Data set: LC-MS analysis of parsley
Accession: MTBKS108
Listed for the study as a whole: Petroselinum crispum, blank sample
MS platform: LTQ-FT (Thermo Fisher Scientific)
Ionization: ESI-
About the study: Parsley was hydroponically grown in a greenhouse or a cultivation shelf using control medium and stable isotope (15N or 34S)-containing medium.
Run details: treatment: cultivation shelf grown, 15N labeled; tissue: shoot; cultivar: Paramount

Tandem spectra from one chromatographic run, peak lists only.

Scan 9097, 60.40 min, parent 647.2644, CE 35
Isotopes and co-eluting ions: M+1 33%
Weak [up to 20%] at m/z 491.2852; 522.6424; 523.3383; 570.6845; 571.3519; 614.5466.
Strong [over 20%] at m/z 615.3110.

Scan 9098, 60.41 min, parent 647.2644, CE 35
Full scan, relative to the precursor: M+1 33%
Weak [up to 20%] at m/z 491.1804; 523.2618; 524.2281; 571.3458; 572.3488.
Strong [over 20%] at m/z 615.2702; 616.2972.

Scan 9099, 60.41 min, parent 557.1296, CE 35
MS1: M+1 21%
Weak [up to 20%] at m/z 349.2541; 471.2447; 535.0477; 539.0755.
Strong [over 20%] at m/z 513.1754.

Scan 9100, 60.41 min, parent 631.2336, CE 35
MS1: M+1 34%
Weak [up to 20%] at m/z 545.4775; 569.3967; 589.0343; 613.1754.
Strong [over 20%] at m/z 587.3318.

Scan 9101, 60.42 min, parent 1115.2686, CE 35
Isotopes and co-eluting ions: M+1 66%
Weak [up to 20%] at m/z 587.2854; 617.5751; 659.1799; 659.8571; 703.0934; 704.0003; 839.3300; 853.6414; 888.6748; 979.7341; 984.3572; 1027.2850; 1036.1594; 1053.5677; 1070.7690; 1086.5359; 1096.8445; 1097.5154.
Strong [over 20%] at m/z 1028.2839; 1072.0811.

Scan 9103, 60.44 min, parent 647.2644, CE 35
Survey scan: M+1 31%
Weak [up to 20%] at m/z 491.2565; 523.3138; 570.7048; 571.3464; 614.5590.
Strong [over 20%] at m/z 615.3007.

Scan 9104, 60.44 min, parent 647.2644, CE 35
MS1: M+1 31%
Weak [up to 20%] at m/z 491.2312; 523.2919; 524.2798; 571.3833; 572.3483.
Strong [over 20%] at m/z 615.3272; 616.2831.

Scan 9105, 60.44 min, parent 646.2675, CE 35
Weak [up to 20%] at m/z 490.3548; 522.2245; 523.2536; 569.3433; 570.3663.
Strong [over 20%] at m/z 614.2491.

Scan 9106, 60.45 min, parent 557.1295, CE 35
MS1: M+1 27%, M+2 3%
Weak [up to 20%] at m/z 163.1110; 349.2856; 471.2198; 497.2632; 535.0252; 539.1997.
Strong [over 20%] at m/z 513.2199.

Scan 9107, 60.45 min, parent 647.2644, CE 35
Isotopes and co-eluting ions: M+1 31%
Weak [up to 20%] at m/z 524.3589; 525.2738; 571.3137; 572.3873; 573.3118; 605.3589; 615.4376.
Strong [over 20%] at m/z 616.5044; 617.3488.

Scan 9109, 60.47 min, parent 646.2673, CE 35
Weak [up to 20%] at m/z 490.3660; 522.2546; 523.2401; 569.2519; 570.4006.
Strong [over 20%] at m/z 614.2430.

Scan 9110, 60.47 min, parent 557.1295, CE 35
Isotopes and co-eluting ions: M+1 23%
Weak [up to 20%] at m/z 349.1052; 471.2847; 535.2996; 539.2764.
Strong [over 20%] at m/z 513.2026.

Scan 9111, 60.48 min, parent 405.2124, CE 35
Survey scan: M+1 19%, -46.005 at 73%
Weak [up to 20%] at m/z 123.0965; 152.9493; 243.2870; 261.0758; 267.3114; 297.3198; 309.1535; 314.9641; 324.9819; 331.3082; 333.1393; 343.2923; 373.3170; 375.3648; 384.6803; 390.2294.
Strong [over 20%] at m/z 281.2073; 285.1808; 359.3162; 361.2814; 363.2940; 387.3617.

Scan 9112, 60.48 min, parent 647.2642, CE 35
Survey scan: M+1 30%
Weak [up to 20%] at m/z 493.3214; 523.6061; 524.3669; 525.2816; 571.4387; 572.4622; 573.4161; 605.2924; 615.2538.
Strong [over 20%] at m/z 616.3456; 617.3973.

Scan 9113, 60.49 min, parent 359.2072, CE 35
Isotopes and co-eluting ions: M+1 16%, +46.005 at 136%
Weak [up to 20%] at m/z 209.0784; 259.2094; 277.3152; 283.1518; 299.3221; 313.1370; 313.7584; 315.0484; 331.2251; 342.2543.
Strong [over 20%] at m/z 327.1688; 341.3554.

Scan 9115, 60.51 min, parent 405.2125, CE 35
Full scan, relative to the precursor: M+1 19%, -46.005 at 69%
Weak [up to 20%] at m/z 152.9905; 241.2830; 242.9934; 246.0023; 253.2311; 267.2934; 268.2051; 272.9853; 281.1828; 287.2953; 297.1311; 323.3804; 325.0036; 339.0215; 341.3962; 362.1631; 373.4095; 385.1819; 386.2076; 390.1762.
Strong [over 20%] at m/z 359.2534; 387.1131.

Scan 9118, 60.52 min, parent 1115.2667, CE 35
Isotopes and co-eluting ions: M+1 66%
Weak [up to 20%] at m/z 393.1166; 659.1562; 660.1891; 703.0350; 704.0610; 744.4548; 763.4835; 779.9021; 785.5941; 789.6542; 863.9213; 864.5813; 881.2742; 967.3469; 986.4727; 1054.2336; 1066.4391; 1072.4637; 1097.5054.
Strong [over 20%] at m/z 1027.3516; 1028.1936; 1071.4103.

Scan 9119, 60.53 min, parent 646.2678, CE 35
Weak [up to 20%] at m/z 522.2385; 523.2054; 570.3110.
Strong [over 20%] at m/z 614.3924.

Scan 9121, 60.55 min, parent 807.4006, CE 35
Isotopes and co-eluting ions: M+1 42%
Weak [up to 20%] at m/z 269.0725; 367.4471; 403.0117; 531.4908; 614.2900; 663.4263; 666.6462; 688.3347; 703.3802; 710.7068; 735.6948; 761.6367; 764.7477; 777.1688; 787.3040.
Strong [over 20%] at m/z 359.1159; 645.3408; 687.2986; 745.3211; 762.7730; 763.6246; 789.2808.

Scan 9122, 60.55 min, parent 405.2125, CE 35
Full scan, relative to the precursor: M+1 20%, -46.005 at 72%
Weak [up to 20%] at m/z 136.9697; 146.9399; 202.7645; 224.1898; 237.1619; 239.0739; 241.0942; 251.0125; 273.1435; 281.1719; 288.9397; 290.9946; 307.2439; 313.1106; 331.2518; 360.3405; 361.3762; 369.3239; 387.4092.
Strong [over 20%] at m/z 341.4073; 359.2984; 386.7009.

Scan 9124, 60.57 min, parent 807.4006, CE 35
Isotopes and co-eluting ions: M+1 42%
Strong [over 20%] at m/z 302.9969; 360.0792; 383.2513; 416.8658; 469.5331; 473.2160; 598.5780; 632.7081; 651.4253; 664.4418; 745.3508; 746.2408; 748.5448; 761.9863; 764.4144; 771.3603; 772.4701; 774.1561; 776.5422; 789.6457; 790.2947; 798.6934.

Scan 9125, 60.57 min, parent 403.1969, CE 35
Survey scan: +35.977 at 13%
Weak [up to 20%] at m/z 159.1126; 199.0144; 213.1437; 235.0946; 247.1237; 270.9896; 275.0243; 303.3159; 314.0197; 321.1381; 332.1127; 345.3465; 359.2642; 364.9032; 383.0353; 388.2157.
Strong [over 20%] at m/z 306.7407; 310.9828; 323.1381; 357.0551; 367.0905; 385.2667.

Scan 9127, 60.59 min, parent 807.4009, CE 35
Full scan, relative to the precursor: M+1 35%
Weak [up to 20%] at m/z 440.2858; 607.0784; 617.3699; 673.4891; 704.3871; 721.4024; 743.5735; 775.6854; 776.3857; 787.6702; 788.3750.
Strong [over 20%] at m/z 359.0107; 441.3707; 545.3351; 631.3896; 645.6342; 649.2330; 689.1472; 746.6900; 763.2502; 777.6097; 789.4719.

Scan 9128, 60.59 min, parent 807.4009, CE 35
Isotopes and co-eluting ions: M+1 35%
Weak [up to 20%] at m/z 478.2007; 727.8970.
Strong [over 20%] at m/z 359.1878; 401.2198; 402.8914; 576.2827; 594.4048; 598.4490; 674.3242; 703.6349; 713.4345; 719.6788; 721.9940; 736.5071; 746.2978; 761.8386; 763.5522; 770.6854; 780.2753; 789.4758; 790.0786; 791.6801.

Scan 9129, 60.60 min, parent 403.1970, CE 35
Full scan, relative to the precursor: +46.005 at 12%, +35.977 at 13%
Weak [up to 20%] at m/z 159.0068; 216.2116; 241.1344; 243.0212; 265.2912; 271.2114; 275.0663; 281.2253; 285.2953; 303.2855; 305.2599; 311.1237; 317.2686; 327.2242; 354.8113; 359.2990; 367.0049; 371.3381.
Strong [over 20%] at m/z 233.0705; 323.1964; 357.1698; 385.2464.

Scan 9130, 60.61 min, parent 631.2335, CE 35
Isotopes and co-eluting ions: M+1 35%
Weak [up to 20%] at m/z 526.4775; 586.2354; 614.3018.
Strong [over 20%] at m/z 587.4916; 588.3463.

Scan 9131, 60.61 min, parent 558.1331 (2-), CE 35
Weak [up to 20%] at m/z 348.7852; 349.4055; 350.2227; 472.3105; 513.2579; 535.6205; 536.2548.
Strong [over 20%] at m/z 514.0983.

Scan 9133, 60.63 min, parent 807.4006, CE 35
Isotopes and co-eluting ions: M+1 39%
Strong [over 20%] at m/z 307.3441; 360.0717; 402.9009; 445.5154; 457.5397; 530.3047; 550.2864; 586.3281; 587.4258; 652.4369; 660.6250; 680.5866; 726.4501; 729.0285; 746.0081; 761.9645; 763.2842; 764.1526; 772.3218; 776.2969; 782.8670; 790.8494.

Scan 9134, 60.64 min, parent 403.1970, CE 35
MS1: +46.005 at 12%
Weak [up to 20%] at m/z 181.9645; 191.1306; 235.0011; 243.1581; 289.1592; 300.9647; 303.2853; 319.2219; 321.1914; 323.3953; 345.2672; 361.0808; 367.3085; 375.1706; 381.3158; 382.8960; 385.9988.
Strong [over 20%] at m/z 305.1653; 339.2925; 357.2934; 359.1200; 385.2581.

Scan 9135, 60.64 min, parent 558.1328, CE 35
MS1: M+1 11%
Weak [up to 20%] at m/z 163.0093; 470.2992; 471.4743; 472.3260; 513.2722; 539.6594.
Strong [over 20%] at m/z 514.1625; 535.7122.

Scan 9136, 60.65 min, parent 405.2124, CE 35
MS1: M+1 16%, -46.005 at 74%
Weak [up to 20%] at m/z 192.0108; 239.2374; 242.2713; 293.0355; 315.7606; 324.2253; 326.2987; 337.1968; 341.2813; 342.9950; 345.1335; 346.3142; 351.3851; 382.2786.
Strong [over 20%] at m/z 310.9660; 342.2526; 359.3591; 360.3571; 370.2601; 387.3732; 388.2013; 389.2564.

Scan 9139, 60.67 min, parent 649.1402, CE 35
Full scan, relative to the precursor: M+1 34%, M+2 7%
Weak [up to 20%] at m/z 523.2645; 524.3301; 525.2967; 571.7175; 572.4105; 573.4495; 587.4950; 604.2291; 605.3322; 615.3332; 631.3495.
Strong [over 20%] at m/z 616.2820; 617.3036.

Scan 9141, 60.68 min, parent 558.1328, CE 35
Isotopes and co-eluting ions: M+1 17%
Weak [up to 20%] at m/z 162.9753; 349.2117; 350.0944; 430.2433; 472.3905; 492.3086; 513.4273; 515.2621; 529.6858; 535.6785.
Strong [over 20%] at m/z 514.2172.

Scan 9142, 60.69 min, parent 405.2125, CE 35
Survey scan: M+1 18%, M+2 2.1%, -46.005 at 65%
Weak [up to 20%] at m/z 187.1402; 216.0444; 238.0266; 287.1924; 293.0500; 322.9000; 326.2306; 346.4294; 348.9208; 357.7347; 359.9428; 362.3754; 363.1086; 379.2031; 385.3562; 389.1177; 391.1345.
Strong [over 20%] at m/z 290.0630; 310.9697; 370.1778; 374.0614; 388.3514.

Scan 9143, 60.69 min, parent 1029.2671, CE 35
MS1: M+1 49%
Weak [up to 20%] at m/z 349.2934; 465.7570; 526.1501; 533.2979; 589.5952; 605.4195; 615.3785; 659.2677; 691.4419; 717.4379; 737.5585; 820.8796; 865.6915; 897.1277; 912.9587; 943.5287; 950.4772; 985.8080; 993.6428; 997.6031; 1011.2754.
Strong [over 20%] at m/z 985.1630.

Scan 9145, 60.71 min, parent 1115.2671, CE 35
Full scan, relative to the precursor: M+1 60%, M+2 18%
Weak [up to 20%] at m/z 367.2142; 455.6928; 486.3433; 537.4689; 588.2366; 605.4109; 617.5896; 659.2828; 844.3812; 985.6704; 1007.5020; 1028.8544; 1029.5416; 1040.5284; 1053.4180; 1081.7737; 1083.3704; 1097.5121; 1109.2043.
Strong [over 20%] at m/z 1026.6162; 1027.3132; 1071.1033.

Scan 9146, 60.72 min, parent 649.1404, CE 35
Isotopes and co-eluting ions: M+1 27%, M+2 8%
Weak [up to 20%] at m/z 523.0693; 524.2466; 525.4043; 571.3663; 572.3293; 573.3710; 587.3676; 604.5706; 605.3120; 630.5729; 631.3922.
Strong [over 20%] at m/z 616.2512; 617.3166.

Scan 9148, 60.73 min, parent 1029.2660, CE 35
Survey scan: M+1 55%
Weak [up to 20%] at m/z 343.3607; 499.2480; 545.2966; 560.4826; 565.3079; 571.2982; 659.1132; 703.0497; 775.6191; 806.3816; 812.2150; 821.3972; 849.2815; 952.7703; 956.4321; 976.3651; 997.4210; 1009.9753; 1010.7535; 1021.3846.
Strong [over 20%] at m/z 733.2828; 985.1318.

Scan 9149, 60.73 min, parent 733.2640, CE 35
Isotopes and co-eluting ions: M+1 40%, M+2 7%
Weak [up to 20%] at m/z 417.3119; 587.1431; 647.2849; 657.4384; 663.6178; 715.2634.
Strong [over 20%] at m/z 689.3661.

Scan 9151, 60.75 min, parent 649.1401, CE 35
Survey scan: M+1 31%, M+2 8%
Weak [up to 20%] at m/z 523.3692; 524.2550; 525.2374; 572.2817; 573.3960; 586.3267; 587.3626; 605.2499; 631.3228.
Strong [over 20%] at m/z 616.2518; 617.3718.

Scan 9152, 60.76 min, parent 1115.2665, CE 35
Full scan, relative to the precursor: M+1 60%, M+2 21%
Weak [up to 20%] at m/z 349.2976; 367.0291; 386.1840; 513.1764; 526.6901; 593.3779; 659.2271; 691.4850; 701.0505; 703.3489; 767.4889; 877.3467; 943.0547; 979.5667; 992.6062; 1026.2692; 1029.2585; 1071.6013; 1096.9392; 1097.9790.
Strong [over 20%] at m/z 1027.3174; 1070.9681.

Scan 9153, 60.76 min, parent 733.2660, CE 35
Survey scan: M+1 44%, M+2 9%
Weak [up to 20%] at m/z 567.1868; 597.3733; 601.2773; 620.7347; 633.2956; 637.2758; 643.2913; 653.3447; 657.2662; 688.0069; 695.3597; 714.5063; 715.5201.
Strong [over 20%] at m/z 689.3912.

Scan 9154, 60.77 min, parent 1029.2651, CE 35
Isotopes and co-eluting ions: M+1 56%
Weak [up to 20%] at m/z 315.9410; 547.3333; 615.2526; 617.3452; 659.4690; 673.2369; 737.7304; 749.3005; 821.3477; 854.6411; 910.4940; 941.2928; 943.4396; 952.6268; 969.4901; 996.1676; 1010.5825; 1011.3604.
Strong [over 20%] at m/z 984.6862; 985.3488.

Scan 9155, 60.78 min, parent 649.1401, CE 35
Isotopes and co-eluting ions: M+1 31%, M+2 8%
Weak [up to 20%] at m/z 297.2675; 299.1899; 487.3364; 494.2110; 497.5551; 526.2019; 547.2767; 563.3173; 574.3491; 577.3149; 578.3117; 587.2037; 589.4241; 604.0910; 605.5678; 616.2988; 631.2299; 632.1495.
Strong [over 20%] at m/z 573.2732; 606.4061; 617.3250; 618.4665.

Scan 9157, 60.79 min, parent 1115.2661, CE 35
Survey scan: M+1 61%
Weak [up to 20%] at m/z 367.2780; 438.2003; 513.0393; 588.5028; 637.6755; 659.0665; 703.2956; 757.4688; 765.5685; 770.9719; 773.9898; 839.5150; 958.1738; 991.8287; 1039.2217; 1082.4285; 1087.7148; 1096.1743; 1098.3879.
Strong [over 20%] at m/z 1027.2253; 1071.0084.

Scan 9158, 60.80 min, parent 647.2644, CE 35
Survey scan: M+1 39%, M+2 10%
Weak [up to 20%] at m/z 491.3059; 523.1461; 571.3702; 603.2292; 614.6003; 629.4153.
Strong [over 20%] at m/z 615.2535.

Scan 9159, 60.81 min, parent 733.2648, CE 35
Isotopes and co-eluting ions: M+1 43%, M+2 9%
Weak [up to 20%] at m/z 553.4904; 563.1085; 607.0714; 635.3648; 647.4841; 657.4185; 673.3222; 678.1782; 687.1813; 688.7437; 697.2164; 702.1855; 710.7391; 715.2977.
Strong [over 20%] at m/z 689.4144.

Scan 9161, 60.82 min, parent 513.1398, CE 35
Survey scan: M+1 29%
Weak [up to 20%] at m/z 144.9670; 160.9977; 186.9833; 247.1726; 291.1781; 325.1323; 355.1072; 367.2375; 394.4134; 409.3212; 424.9396; 455.2673; 466.5354; 467.4940; 470.2227; 491.1363; 493.0212; 494.6884; 495.3869.
Strong [over 20%] at m/z 162.9332; 349.2305; 469.2191.

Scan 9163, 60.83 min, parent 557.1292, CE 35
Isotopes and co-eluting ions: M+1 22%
Weak [up to 20%] at m/z 349.1747; 471.1689; 514.1564; 534.6634; 539.2080.
Strong [over 20%] at m/z 513.1371.

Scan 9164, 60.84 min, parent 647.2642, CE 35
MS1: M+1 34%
Weak [up to 20%] at m/z 491.3218; 523.1631; 571.2810; 585.4279; 597.1813; 601.1130; 603.4205; 614.7448; 629.3611.
Strong [over 20%] at m/z 615.3572.

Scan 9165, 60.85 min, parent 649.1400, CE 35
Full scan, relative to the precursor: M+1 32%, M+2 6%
Weak [up to 20%] at m/z 283.1331; 299.1984; 454.2192; 524.5120; 525.3124; 557.3266; 570.7405; 573.4048; 586.1666; 588.4680; 598.8610; 603.0597; 604.7076; 605.4654; 611.8651; 627.3889; 631.3469; 632.2871; 634.3696.
Strong [over 20%] at m/z 606.2408; 617.2007; 618.1855.

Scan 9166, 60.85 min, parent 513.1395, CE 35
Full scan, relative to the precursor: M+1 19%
Weak [up to 20%] at m/z 164.0828; 184.9615; 229.1478; 291.2321; 307.0021; 316.0602; 325.1656; 367.2239; 368.2794; 409.1109; 423.4128; 425.0969; 467.3812; 470.1778; 470.9989; 481.4894; 491.2785; 495.3411.
Strong [over 20%] at m/z 162.9548; 349.2040; 469.1826.

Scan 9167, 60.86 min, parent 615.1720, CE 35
Weak [up to 20%] at m/z 307.1809; 325.1792; 349.1505; 389.0793; 425.1304; 449.1880; 492.1668; 509.3256; 513.1821; 552.7145; 553.3846; 555.2248; 592.8393; 596.6939; 597.3428.
Strong [over 20%] at m/z 427.2072; 451.2744; 467.2975; 468.2726; 469.2079; 471.2162; 571.2795.

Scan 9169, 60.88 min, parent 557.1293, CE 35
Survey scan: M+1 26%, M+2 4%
Weak [up to 20%] at m/z 469.1717; 471.2433; 534.7802; 539.1857.
Strong [over 20%] at m/z 513.1793.

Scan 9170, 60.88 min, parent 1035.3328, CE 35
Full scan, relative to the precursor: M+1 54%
Weak [up to 20%] at m/z 457.1094; 563.4545; 678.7810; 807.2393; 975.4688; 999.6107; 1003.0509; 1003.7051.
Strong [over 20%] at m/z 677.4916; 958.9807; 963.4089; 991.3661; 998.8884; 1017.8524.

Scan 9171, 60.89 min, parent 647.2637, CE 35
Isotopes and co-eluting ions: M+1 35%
Weak [up to 20%] at m/z 447.3328; 491.2615; 523.3640; 570.4301; 571.4553; 585.2692; 597.3025; 603.2753; 614.6779; 617.3163; 629.3522.
Strong [over 20%] at m/z 615.3242.

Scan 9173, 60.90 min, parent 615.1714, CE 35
Weak [up to 20%] at m/z 282.2810; 289.1873; 307.1738; 325.2621; 349.1937; 367.1841; 389.0667; 424.9695; 509.3118; 552.9978; 555.3743; 569.5938; 570.3667; 597.1020.
Strong [over 20%] at m/z 427.2715; 451.0604; 467.3123; 468.4040; 469.2954; 471.2253; 513.3458; 571.4343.

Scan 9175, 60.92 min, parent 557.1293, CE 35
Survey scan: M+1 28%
Weak [up to 20%] at m/z 349.1681; 471.2468; 525.3986; 535.2502; 539.1077.
Strong [over 20%] at m/z 513.1699.

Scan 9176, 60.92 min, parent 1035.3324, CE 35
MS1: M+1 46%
Weak [up to 20%] at m/z 787.2228; 791.3770; 804.3102; 833.3027; 839.2946; 841.1370; 857.6055; 881.7363; 925.6143; 939.2859; 949.3046; 1002.5281; 1012.7859; 1016.4552.
Strong [over 20%] at m/z 644.3123; 809.2013; 824.1534; 982.5253; 991.3254; 1001.3577.

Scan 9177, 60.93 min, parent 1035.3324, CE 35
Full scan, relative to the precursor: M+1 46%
Weak [up to 20%] at m/z 954.6400; 1000.5905; 1018.1364.
Strong [over 20%] at m/z 407.4540; 443.2306; 449.1853; 943.7217; 948.2487; 950.6707; 973.9606; 991.8105; 992.4688; 1006.5299.

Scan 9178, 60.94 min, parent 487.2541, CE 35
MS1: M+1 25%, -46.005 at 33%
Weak [up to 20%] at m/z 161.0562; 234.9988; 255.1969; 261.0787; 284.9415; 335.0156; 365.3820; 370.0879; 381.2226; 387.2070; 388.1103; 399.4573; 413.2847; 443.1689; 443.9631; 449.5316; 451.4200; 452.2942; 468.3210; 469.4801; 470.2999.
Strong [over 20%] at m/z 441.1562.

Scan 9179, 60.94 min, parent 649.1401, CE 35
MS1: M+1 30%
Weak [up to 20%] at m/z 299.2578; 467.2021; 487.2077; 499.5244; 515.3293; 525.3682; 574.7982; 576.4767; 586.6185; 588.4551; 592.4854; 603.4036; 604.6937; 628.0927; 631.4212.
Strong [over 20%] at m/z 573.4061; 574.1819; 605.4499; 606.3197; 617.3336; 618.4594; 632.2929.

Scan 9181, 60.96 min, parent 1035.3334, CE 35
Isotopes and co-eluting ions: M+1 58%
Weak [up to 20%] at m/z 605.2845; 913.3270; 919.5192.
Strong [over 20%] at m/z 329.2286; 529.3800; 581.7296; 613.3999; 645.5776; 767.3777; 947.4430; 949.1805; 973.0883; 989.8865; 991.5083; 1003.1586; 1017.2002; 1018.8298.
